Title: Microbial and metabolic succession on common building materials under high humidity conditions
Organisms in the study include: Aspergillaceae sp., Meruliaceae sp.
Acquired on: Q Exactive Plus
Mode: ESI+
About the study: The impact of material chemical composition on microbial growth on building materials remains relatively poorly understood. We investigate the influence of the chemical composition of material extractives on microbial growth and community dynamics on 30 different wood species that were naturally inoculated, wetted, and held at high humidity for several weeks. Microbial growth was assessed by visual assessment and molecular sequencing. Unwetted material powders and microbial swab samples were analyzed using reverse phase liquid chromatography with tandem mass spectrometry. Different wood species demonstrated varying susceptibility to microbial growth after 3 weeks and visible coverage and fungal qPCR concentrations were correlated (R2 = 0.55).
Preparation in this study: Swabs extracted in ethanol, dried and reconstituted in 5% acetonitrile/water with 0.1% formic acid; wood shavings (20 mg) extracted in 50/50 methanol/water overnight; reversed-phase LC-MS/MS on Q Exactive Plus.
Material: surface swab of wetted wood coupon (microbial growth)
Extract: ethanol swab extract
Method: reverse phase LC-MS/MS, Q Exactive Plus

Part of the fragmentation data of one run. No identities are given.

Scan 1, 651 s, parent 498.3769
# major (>20%)
229.0859, 236.1491, 269.2089, 271.0966
# moderate (5-20%)
147.0438, 270.2118
# minor (<5%)
79.9798, 80.0157

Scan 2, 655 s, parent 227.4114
# major (>20%)
101.9647, 145.9543, 186.2213, 213.0544
# moderate (5-20%)
119.9749
# minor (<5%)
57.0699, 95.0854, 109.1010, 116.9515, 117.9590, 141.9828, 145.9292, 163.9399, 187.2250

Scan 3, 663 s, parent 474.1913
# major (>20%)
229.0854
# moderate (5-20%)
161.0592, 429.1725
# minor (<5%)
77.9732, 92.0769, 137.8543, 158.1314, 191.0335, 230.0883, 292.2344, 297.7696, 373.1065, 387.1264

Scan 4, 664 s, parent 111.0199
# major (>20%)
54.9064, 69.0696, 72.9370, 77.9985, 88.0039

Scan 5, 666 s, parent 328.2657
# major (>20%)
75.0260
# moderate (5-20%)
93.0366, 117.0729, 286.2193, 304.2291
# minor (<5%)
89.0417, 98.9842, 242.2304

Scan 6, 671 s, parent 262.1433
# major (>20%)
75.0260, 262.1433
# moderate (5-20%)
161.0959, 191.0340
# minor (<5%)
57.0700, 57.9494, 113.9634, 136.1220, 165.0544, 189.0030, 221.1162, 258.1522

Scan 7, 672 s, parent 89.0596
# major (>20%)
61.0285, 70.0649, 72.0442, 72.0806

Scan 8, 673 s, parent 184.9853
# major (>20%)
69.0446, 75.0259, 143.0632, 167.0994
# moderate (5-20%)
98.9608, 99.9690, 103.9554, 117.9793, 169.0785
# minor (<5%)
55.0542, 93.0362, 104.1070, 114.9563, 144.9816

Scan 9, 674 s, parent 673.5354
# major (>20%)
75.0260, 117.0728
# moderate (5-20%)
286.2190, 304.2293, 328.2664
# minor (<5%)
93.0364

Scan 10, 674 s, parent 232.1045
# major (>20%)
175.0387, 176.0424, 232.1067

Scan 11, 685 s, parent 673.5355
# major (>20%)
75.0259, 117.0728, 286.2186
# moderate (5-20%)
93.0366, 304.2304, 328.2669

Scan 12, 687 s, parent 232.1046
# major (>20%)
175.0389, 176.0422, 232.1058

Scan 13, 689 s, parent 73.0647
# major (>20%)
72.0806, 73.0645
# moderate (5-20%)
71.8276

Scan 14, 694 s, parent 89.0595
# major (>20%)
70.0649, 72.0440, 72.0806

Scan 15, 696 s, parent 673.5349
# major (>20%)
75.0259, 117.0728, 286.2185
# moderate (5-20%)
93.0363, 304.2288, 328.2658

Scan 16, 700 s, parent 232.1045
# major (>20%)
175.0386, 176.0416, 232.1054
# minor (<5%)
120.9400, 150.8722

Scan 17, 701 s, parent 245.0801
# major (>20%)
245.0807
# moderate (5-20%)
59.0036, 217.0853, 229.0860

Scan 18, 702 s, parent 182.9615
# major (>20%)
69.0446, 75.0259, 143.0633, 167.0994
# moderate (5-20%)
103.9554, 169.0791
# minor (<5%)
99.9689, 168.1015, 180.7925

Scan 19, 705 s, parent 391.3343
# major (>20%)
75.0260, 149.0230, 286.2191
# moderate (5-20%)
117.0729
# minor (<5%)
57.0699, 80.9687, 252.8118

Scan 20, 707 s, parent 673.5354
# major (>20%)
75.0259, 117.0728, 286.2190
# moderate (5-20%)
93.0363, 304.2299, 328.2666
# minor (<5%)
89.0415

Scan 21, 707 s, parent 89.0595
# major (>20%)
66.0021, 70.0651, 72.0443, 72.0807

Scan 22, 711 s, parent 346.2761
# major (>20%)
75.0259, 286.2188
# moderate (5-20%)
93.0364, 117.0727, 287.2216, 304.2294
# minor (<5%)
76.0254, 89.0415, 230.2108, 242.2293, 260.2396, 305.2316

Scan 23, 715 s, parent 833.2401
# major (>20%)
73.0467, 149.0449, 221.0841, 225.0430, 239.0946, 268.9782, 281.0510, 285.0091, 299.0607, 355.0681
# moderate (5-20%)
222.0845, 282.0515, 341.0194, 356.0689

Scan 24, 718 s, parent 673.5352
# major (>20%)
75.0260, 117.0727, 286.2191
# moderate (5-20%)
93.0365, 304.2292, 328.2653
# minor (<5%)
89.0416

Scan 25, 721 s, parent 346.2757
# major (>20%)
75.0259, 286.2188
# moderate (5-20%)
93.0364, 117.0727, 287.2213, 304.2293
# minor (<5%)
76.0254, 89.0415, 230.2107, 242.2293, 305.2323

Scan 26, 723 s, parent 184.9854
# major (>20%)
69.0447, 75.0259, 143.0634, 167.0995
# moderate (5-20%)
169.0786
# minor (<5%)
99.9688, 103.9552, 168.1017

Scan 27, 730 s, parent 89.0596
# major (>20%)
51.1295, 64.1121, 70.0649, 72.1722

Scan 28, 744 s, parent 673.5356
# major (>20%)
75.0260, 117.0729, 286.2186
# moderate (5-20%)
93.0366, 304.2306, 328.2657

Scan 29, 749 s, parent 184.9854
# major (>20%)
69.0447, 75.0260, 143.0633, 167.0996
# moderate (5-20%)
169.0791
# minor (<5%)
93.0365, 99.9689, 103.9558, 144.0653

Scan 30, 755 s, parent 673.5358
# major (>20%)
75.0260, 117.0729
# moderate (5-20%)
93.0366, 286.2190, 304.2280, 328.2653
